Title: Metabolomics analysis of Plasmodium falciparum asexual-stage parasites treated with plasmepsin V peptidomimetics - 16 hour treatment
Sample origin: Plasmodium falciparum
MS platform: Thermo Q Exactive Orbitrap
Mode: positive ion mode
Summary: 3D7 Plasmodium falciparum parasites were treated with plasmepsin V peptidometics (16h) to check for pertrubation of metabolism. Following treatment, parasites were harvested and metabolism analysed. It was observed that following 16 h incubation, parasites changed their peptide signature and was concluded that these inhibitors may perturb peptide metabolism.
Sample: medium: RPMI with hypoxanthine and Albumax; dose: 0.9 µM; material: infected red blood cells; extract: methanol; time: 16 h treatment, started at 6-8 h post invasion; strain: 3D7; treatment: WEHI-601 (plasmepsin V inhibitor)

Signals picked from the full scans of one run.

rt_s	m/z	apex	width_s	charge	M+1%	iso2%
869	156.097	1.0e5	9	-	-	-
869	184.041	6.3e4	4	-	-	-
870	215.618	3.3e5	12	-	-	-
870	167.034	9.8e4	16	-	-	-
871	268.084	2.0e5	15	-	-	-
871	276.155	9.7e4	7	-	-	-
871	470.143	9.4e4	13	-	-	-
871	371.024	8.6e4	9	-	-	-
871	224.975	7.7e4	11	-	-	-
871	462.347	7.0e4	11	-	-	-
871	784.758	6.4e4	11	-	-	-
871	707.855	6.3e4	9	-	-	-
872	148.013	1.1e5	9	-	-	-
872	195.122	1.0e5	7	-	-	-
872	156.051	8.8e4	13	-	-	-
872	212.074	8.8e4	11	-	-	-
872	276.196	7.1e4	10	-	-	-
872	359.147	6.8e4	7	-	-	-
873	148.048	3.1e5	11	-	-	-
873	408.980	2.2e5	10	-	-	-
873	484.892	1.6e5	9	-	-	-
873	661.752	1.3e5	10	-	-	-
873	323.144	1.3e5	9	-	-	-
873	430.228	1.2e5	8	-	-	-
873	384.114	1.0e5	7	-	-	-
873	686.802	8.8e4	6	-	-	-
873	631.944	8.7e4	7	-	-	-
873	284.221	7.7e4	7	-	-	-
873	148.105	7.7e4	12	-	-	-
873	268.103	4.3e4	11	-	-	-
873	351.250	4.1e4	9	-	-	-
873	786.757	4.0e4	6	-	-	-
874	148.050	2.5e5	8	-	-	-
874	127.032	1.4e5	11	-	-	-
874	616.175	1.4e5	16	-	-	-
874	669.900	8.9e4	7	-	-	-
874	306.007	8.1e4	13	-	-	-
874	160.181	7.4e4	19	-	-	-
874	212.116	6.3e4	9	-	-	-
874	146.165	4.6e4	16	-	-	-
874	188.101	3.9e4	9	-	-	-
875	446.936	4.1e5	11	1	7	21
875	317.894	2.9e5	15	-	-	-
875	225.970	1.6e5	11	-	-	-
875	263.926	1.4e5	17	-	-	-
875	684.802	1.0e5	11	-	-	-
875	204.005	4.0e4	11	-	-	-
876	146.092	3.2e5	15	-	-	-
876	149.057	1.7e5	13	-	-	-
876	361.883	1.4e5	11	-	-	-
876	461.840	1.1e5	10	-	-	-
876	195.036	9.5e4	8	-	-	-
876	561.796	8.7e4	8	-	-	-
876	209.068	8.3e4	6	-	-	-
877	335.063	3.6e5	11	-	-	-
877	221.024	2.7e5	19	-	-	-
877	399.839	1.3e5	9	-	-	-
877	340.225	8.3e4	9	-	-	-
877	456.351	7.8e4	14	-	-	-
877	131.034	7.8e4	6	-	-	-
878	274.103	2.0e5	13	-	-	-
878	584.848	1.2e5	10	-	-	-
878	146.980	1.0e5	8	-	-	-
878	131.047	7.0e4	4	-	-	-
878	88.075	4.7e4	13	-	-	-
879	148.040	3.1e5	8	-	-	-
879	316.150	1.1e5	6	-	-	-
879	100.112	1.0e5	8	-	-	-
879	212.060	9.6e4	7	-	-	-
879	123.055	4.6e4	19	-	-	-
880	761.706	1.4e5	4	-	-	-
880	302.564	1.0e5	8	-	-	-
881	264.118	1.3e5	5	-	-	-
881	235.117	1.0e5	7	-	-	-
881	763.705	5.3e4	12	-	-	-
882	453.844	4.1e5	30	-	-	-
882	679.569	6.4e4	24	-	-	-
882	150.084	5.0e4	6	-	-	-
882	130.033	3.8e5	15	-	-	-
882	130.069	3.0e5	6	-	-	-
882	349.264	2.2e5	32	-	-	-
882	130.090	1.5e5	14	-	-	-
882	151.096	1.0e5	7	-	-	-
882	209.164	9.9e4	7	-	-	-
883	472.377	9.3e4	5	-	-	-
884	341.763	3.8e5	34	-	-	-
884	251.054	2.8e5	92	-	-	-
884	331.755	1.9e5	25	-	-	-
884	185.024	1.1e5	8	-	-	-
884	440.787	5.4e4	8	-	-	-
885	167.022	3.9e5	15	-	-	-
885	358.163	1.8e5	10	-	-	-
885	268.190	1.5e5	7	-	-	-
885	306.129	1.4e5	9	-	-	-
885	293.145	1.4e5	10	-	-	-
885	233.035	1.4e5	11	-	-	-
885	322.944	1.2e5	8	-	-	-
885	434.075	6.6e4	14	-	-	-
886	717.465	4.0e5	98	1	48	-
886	340.301	1.3e5	20	-	-	-
887	131.047	1.8e5	9	-	-	-
887	85.048	1.2e5	11	-	-	-
887	171.076	1.1e5	10	-	-	-
887	452.359	6.2e4	13	-	-	-
887	407.012	5.2e4	7	-	-	-
887	85.028	4.3e4	24	-	-	-
888	130.039	3.7e5	18	-	-	-
888	147.026	3.1e5	15	-	-	-
888	130.010	1.6e5	12	-	-	-
888	130.087	1.5e5	16	-	-	-
889	260.943	3.9e5	13	-	-	-
889	130.029	3.5e5	4	-	-	-
889	147.047	2.5e5	9	-	-	-
889	130.037	2.4e5	18	-	-	-
889	224.986	1.8e5	9	-	-	-
889	303.068	1.6e5	12	-	-	-
889	697.537	1.4e5	55	-	-	-
889	160.901	1.4e5	14	-	-	-
889	195.079	1.2e5	13	-	-	-
889	168.005	1.2e5	11	-	-	-
890	147.106	2.3e5	15	-	-	-
890	409.153	1.5e5	14	-	-	-
890	360.899	1.0e5	12	-	-	-
890	85.052	5.1e4	16	-	-	-
891	422.900	1.0e5	16	-	-	-
891	349.766	1.0e5	18	-	-	-
891	244.201	5.8e4	11	-	-	-
891	195.065	4.3e4	10	-	-	-
892	343.305	1.6e5	11	-	-	-
892	472.376	8.5e4	6	-	-	-
892	151.096	5.8e4	8	-	-	-
893	245.061	2.0e5	18	-	-	-
893	385.824	1.0e5	8	-	-	-
893	302.899	4.6e4	6	-	-	-
893	112.050	4.0e4	5	-	-	-
894	747.692	8.7e4	12	-	-	-
894	341.023	7.2e4	8	-	-	-
895	130.032	3.6e5	4	-	-	-
895	303.879	1.6e5	12	-	-	-
895	194.084	6.7e4	11	-	-	-
895	384.001	5.7e4	14	-	-	-
896	173.021	1.9e5	13	-	-	-
896	210.977	8.9e4	8	-	-	-
896	749.692	7.3e4	9	-	-	-
896	285.241	6.9e4	6	-	-	-
896	649.735	6.3e4	17	-	-	-
896	177.091	5.5e4	9	-	-	-
897	87.044	3.0e5	7	-	-	-
897	247.912	3.0e5	13	-	-	-
897	489.115	1.9e5	11	-	-	-
897	248.932	9.2e4	7	-	-	-
897	847.647	8.8e4	8	-	-	-
897	413.790	7.1e4	13	-	-	-
897	462.348	6.8e4	6	-	-	-
897	375.198	6.7e4	16	-	-	-
897	305.877	6.6e4	5	-	-	-
897	185.077	6.4e4	13	-	-	-
897	249.910	6.4e4	11	-	-	-
897	599.400	5.9e4	26	-	-	-
897	378.070	5.8e4	11	-	-	-
898	431.072	1.4e5	11	-	-	-
898	116.034	1.4e5	19	-	-	-
898	309.912	9.4e4	11	-	-	-
898	285.155	9.0e4	13	-	-	-
898	347.868	8.7e4	12	-	-	-
898	447.825	8.5e4	8	-	-	-
898	88.039	8.5e4	7	-	-	-
898	302.134	6.2e4	9	-	-	-
898	232.598	6.1e4	13	-	-	-
898	849.646	5.5e4	7	-	-	-
898	148.039	5.4e4	8	-	-	-
898	485.780	5.3e4	9	-	-	-
898	172.000	1.7e5	11	-	-	-
898	211.954	1.0e5	10	-	-	-
898	245.562	5.9e4	6	-	-	-
899	336.047	3.6e5	15	-	-	-
899	374.003	5.7e4	11	-	-	-
899	547.781	5.5e4	6	-	-	-
899	340.203	4.7e4	9	-	-	-
900	87.044	3.2e5	5	-	-	-
900	86.060	1.5e5	14	-	-	-
900	212.087	9.6e4	5	-	-	-
900	340.180	7.0e4	8	-	-	-
900	300.204	5.4e4	8	-	-	-
900	188.103	5.0e4	13	-	-	-
900	469.029	4.0e4	5	-	-	-
901	144.982	1.6e5	303	-	-	-
901	142.026	7.1e4	11	-	-	-
901	132.065	4.3e4	11	-	-	-
901	315.158	4.3e4	9	-	-	-
902	167.034	8.9e4	17	-	-	-
902	146.980	8.6e4	23	-	-	-
902	158.081	4.9e4	12	-	-	-
903	87.044	3.1e5	6	-	-	-
903	96.928	2.3e5	29	-	-	-
904	342.265	6.0e4	12	-	-	-
905	100.112	1.1e5	10	-	-	-
905	203.114	5.9e4	11	-	-	-
905	759.630	5.3e4	10	-	-	-
905	212.043	4.4e4	10	-	-	-
905	186.123	4.2e4	6	-	-	-
906	258.118	7.6e4	12	-	-	-
906	349.765	7.3e4	7	-	-	-
906	757.633	7.3e4	7	-	-	-
906	210.970	7.1e4	11	-	-	-
906	815.696	5.6e4	9	-	-	-
906	337.051	4.8e4	13	-	-	-
906	239.138	4.6e4	7	-	-	-
906	120.065	4.0e4	4	-	-	-
907	87.055	1.5e5	12	-	-	-
907	88.075	5.5e4	9	-	-	-
907	288.155	5.3e4	10	-	-	-
908	229.088	1.3e5	13	-	-	-
908	296.116	8.4e4	15	-	-	-
908	453.277	7.0e4	14	-	-	-
908	212.074	5.9e4	12	-	-	-
908	205.082	5.2e4	7	-	-	-
908	617.177	5.2e4	8	-	-	-
908	122.586	4.6e4	15	-	-	-
908	134.058	3.9e4	10	-	-	-
909	249.054	7.4e4	11	-	-	-
909	446.840	4.1e4	7	-	-	-
909	131.118	4.0e4	11	-	-	-
909	112.087	3.9e4	7	-	-	-
910	246.928	1.6e5	13	-	-	-
910	457.168	1.2e5	11	-	-	-
910	157.170	4.9e4	11	-	-	-
910	1058.498	4.6e4	9	-	-	-
910	708.751	4.3e4	12	-	-	-
910	308.928	3.8e4	11	-	-	-
911	279.047	2.0e5	24	-	-	-
911	346.884	8.1e4	12	-	-	-
911	408.885	6.2e4	9	-	-	-
911	503.947	6.0e4	8	-	-	-
911	171.101	3.8e4	17	-	-	-
912	341.192	1.2e5	14	-	-	-
912	156.101	6.5e4	4	-	-	-
912	340.191	4.3e4	9	-	-	-
912	156.056	4.0e4	10	-	-	-
913	428.036	2.6e5	17	-	-	-
913	608.087	7.2e4	16	-	-	-
913	627.676	6.7e4	8	-	-	-
913	608.698	4.7e4	6	-	-	-
914	465.992	1.2e5	18	-	-	-
914	360.739	5.4e4	7	-	-	-
914	682.517	4.1e4	12	-	-	-
915	281.063	1.9e5	17	-	-	-
915	1078.475	5.8e4	7	-	-	-
915	243.107	5.1e4	11	-	-	-
915	302.899	4.5e4	3	-	-	-
915	846.563	3.9e4	7	-	-	-
916	400.243	6.4e4	7	-	-	-
916	646.043	5.3e4	15	-	-	-
916	789.630	5.2e4	11	-	-	-
916	260.053	3.8e4	10	-	-	-
916	442.784	3.8e4	6	-	-	-
917	360.238	1.7e5	90	-	-	-
917	243.026	1.1e5	13	-	-	-
917	742.652	5.8e4	9	-	-	-
917	809.608	5.7e4	11	1	25	-
917	726.633	5.7e4	6	-	-	-
917	959.540	4.2e4	11	-	-	-
918	298.992	1.8e5	13	-	-	-
918	263.052	1.3e5	14	-	-	-
918	100.112	1.2e5	341	-	-	-
918	216.063	8.9e4	12	-	-	-
918	278.063	7.5e4	14	-	-	-
918	424.966	6.3e4	12	-	-	-
918	261.037	6.2e4	10	-	-	-
918	338.964	6.1e4	6	-	-	-
918	301.008	6.1e4	11	-	-	-
918	266.135	6.1e4	7	-	-	-
918	928.539	5.5e4	5	-	-	-
918	227.114	5.1e4	8	-	-	-
918	156.052	4.2e4	13	-	-	-
918	376.919	3.8e4	10	-	-	-
918	336.948	1.5e5	14	-	-	-
918	780.608	4.1e4	7	-	-	-
918	137.046	3.9e4	4	-	-	-
919	839.609	6.6e4	17	-	-	-
919	857.587	5.3e4	9	-	-	-
919	647.655	4.3e4	7	-	-	-
919	298.813	4.0e4	16	-	-	-
920	96.928	2.5e5	24	-	-	-
920	349.054	1.8e5	14	1	10	-
920	777.610	8.1e4	9	-	-	-
920	472.375	8.1e4	8	-	-	-
920	707.654	7.5e4	9	-	-	-
920	374.904	6.7e4	9	-	-	-
920	273.073	6.1e4	10	-	-	-
920	739.655	5.9e4	19	-	-	-
920	696.631	5.0e4	13	-	-	-
920	617.176	4.4e4	6	-	-	-
921	359.738	4.2e5	101	-	-	-
921	252.048	3.4e5	92	-	-	-
921	265.131	3.0e5	90	-	-	-
921	387.010	1.4e5	11	-	-	-
921	204.005	1.3e5	40	-	-	-
921	251.164	9.4e4	9	-	-	-
921	940.564	8.9e4	42	-	-	-
921	493.299	8.7e4	52	-	-	-
921	727.631	7.7e4	24	-	-	-
921	378.716	7.2e4	27	-	-	-
921	639.701	6.9e4	12	-	-	-
921	357.282	6.8e4	8	-	-	-
921	908.564	6.6e4	12	-	-	-
921	255.062	6.4e4	12	-	-	-
921	453.277	5.8e4	12	-	-	-
921	209.068	5.7e4	7	-	-	-
921	889.588	5.5e4	8	-	-	-
921	616.653	5.0e4	22	-	-	-
921	340.327	4.9e4	8	-	-	-
921	558.721	4.2e4	13	-	-	-
921	221.042	4.0e4	10	-	-	-
921	212.129	3.9e4	10	-	-	-
921	227.213	3.8e4	11	-	-	-
922	180.871	1.1e5	50	-	-	-
922	160.181	8.6e4	66	-	-	-
922	858.587	7.4e4	31	-	-	-
922	462.348	6.6e4	7	-	-	-
922	140.917	6.4e4	21	-	-	-
922	788.629	4.0e4	22	-	-	-
922	497.336	3.9e4	13	-	-	-
922	472.823	3.7e4	9	-	-	-
923	578.698	1.3e5	39	-	-	-
923	514.699	9.6e4	49	-	-	-
923	708.654	9.4e4	12	-	-	-
923	808.610	9.0e4	15	-	-	-
923	176.903	4.6e4	14	-	-	-
923	340.203	4.5e4	13	-	-	-
923	790.630	4.5e4	9	-	-	-
923	607.698	4.2e4	11	-	-	-
923	926.545	3.7e4	10	-	-	-
923	527.721	3.7e4	9	-	-	-
924	677.655	9.1e4	36	-	-	-
924	1078.473	6.5e4	10	-	-	-
924	526.373	3.8e4	11	-	-	-
925	658.676	8.4e4	16	-	-	-
925	1108.478	5.9e4	7	-	-	-
925	1040.521	4.7e4	7	-	-	-
925	176.891	4.5e4	10	-	-	-
925	247.166	4.5e4	11	-	-	-
925	907.564	4.4e4	11	-	-	-
926	378.214	1.4e5	66	-	-	-
926	269.053	7.6e4	12	-	-	-
926	340.336	6.9e4	8	-	-	-
926	807.611	6.8e4	14	-	-	-
926	340.192	6.6e4	6	-	-	-
926	657.677	6.4e4	22	-	-	-
926	156.101	4.8e4	7	-	-	-
926	347.085	4.7e4	11	-	-	-
926	760.632	4.7e4	9	-	-	-
926	977.522	4.7e4	27	-	-	-
926	227.199	4.5e4	8	-	-	-
926	857.587	4.4e4	9	-	-	-
926	453.239	4.1e4	6	-	-	-
926	156.056	4.1e4	7	-	-	-
926	253.052	4.1e4	11	-	-	-
926	340.314	3.9e4	12	-	-	-
926	227.138	3.8e4	5	-	-	-
927	278.829	2.7e5	55	-	-	-
927	627.675	7.3e4	9	-	-	-
927	577.699	6.4e4	25	-	-	-
927	246.916	6.3e4	10	-	-	-
927	552.655	4.4e4	8	-	-	-
927	307.009	3.7e4	10	-	-	-
927	480.739	3.7e4	37	-	-	-
928	838.611	2.5e5	45	-	-	-
928	414.742	1.9e5	45	-	-	-
928	776.611	1.8e5	47	-	-	-
928	938.568	1.0e5	41	-	-	-
928	758.631	9.6e4	28	-	-	-
928	398.826	4.1e4	8	-	-	-
929	340.828	2.1e5	49	-	-	-
929	452.698	1.5e5	48	-	-	-
929	639.702	6.9e4	9	-	-	-
929	231.122	5.8e4	11	-	-	-
929	191.066	4.8e4	10	-	-	-
929	1178.433	4.6e4	16	-	-	-
929	680.651	4.4e4	11	-	-	-
929	880.562	4.3e4	31	-	-	-
930	440.786	1.7e5	45	-	-	-
930	416.741	1.0e5	45	-	-	-
930	958.542	5.5e4	17	-	-	-
930	959.544	5.3e4	8	-	-	-
930	222.112	5.3e4	6	-	-	-
930	827.586	5.3e4	8	-	-	-
930	235.092	5.0e4	10	-	-	-
930	646.654	4.7e4	10	-	-	-
930	494.301	3.9e4	6	-	-	-
931	676.655	3.2e5	49	-	-	-
931	640.698	2.6e5	49	-	-	-
931	177.879	9.6e4	48	-	-	-
931	318.783	7.2e4	9	-	-	-
931	421.173	6.3e4	14	-	-	-
931	716.609	5.0e4	15	-	-	-
931	628.675	4.5e4	22	-	-	-
931	554.652	4.0e4	10	-	-	-
932	476.743	3.6e5	50	-	-	-
932	378.785	3.0e5	51	-	-	-
